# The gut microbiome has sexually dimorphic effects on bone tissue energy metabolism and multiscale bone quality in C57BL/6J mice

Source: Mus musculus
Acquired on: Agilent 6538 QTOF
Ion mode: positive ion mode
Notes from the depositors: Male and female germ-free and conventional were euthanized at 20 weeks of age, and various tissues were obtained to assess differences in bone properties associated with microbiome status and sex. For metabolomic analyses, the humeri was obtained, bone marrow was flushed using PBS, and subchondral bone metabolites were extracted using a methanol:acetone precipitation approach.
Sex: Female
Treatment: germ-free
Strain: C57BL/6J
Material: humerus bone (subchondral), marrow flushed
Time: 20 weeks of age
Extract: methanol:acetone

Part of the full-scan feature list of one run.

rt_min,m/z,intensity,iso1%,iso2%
0.26,329.100,1.3e3,-,-
0.26,380.022,8.9e2,-,-
0.28,430.908,4.8e3,-,-
0.28,291.110,3.3e3,-,-
0.28,107.070,3.2e3,-,-
0.28,104.954,3.0e3,-,-
0.28,123.135,3.0e3,-,-
0.28,268.958,2.3e3,-,-
0.28,152.115,1.6e3,-,-
0.28,141.134,1.6e3,-,-
0.28,227.950,1.5e3,-,-
0.28,282.271,1.4e3,-,-
0.30,144.977,4.0e3,-,-
0.30,131.959,2.9e3,-,-
0.30,162.012,2.8e3,-,-
0.30,135.102,2.5e3,-,-
0.30,216.918,1.7e3,-,-
0.30,102.197,1.4e3,-,-
0.32,298.965,3.6e3,-,-
0.32,256.957,2.7e3,-,-
0.32,147.087,1.1e3,-,-
0.32,838.824,1.1e3,-,-
0.35,134.093,5.6e3,-,-
0.35,270.975,5.0e3,-,-
0.35,315.187,2.1e3,-,-
0.35,437.190,1.8e3,-,-
0.35,215.139,1.7e3,-,-
0.35,215.119,1.4e3,-,-
0.35,178.154,1.3e3,-,-
0.35,610.902,1.3e3,-,-
0.35,311.002,1.2e3,-,-
0.37,362.924,5.1e3,-,-
0.37,702.850,2.3e3,-,-
0.37,132.075,2.1e3,-,-
0.37,147.995,1.5e3,-,-
0.37,906.813,1.2e3,-,-
0.39,176.035,4.0e3,-,-
0.39,160.031,3.1e3,-,-
0.42,217.103,5.8e3,-,-
0.42,305.154,4.1e3,-,-
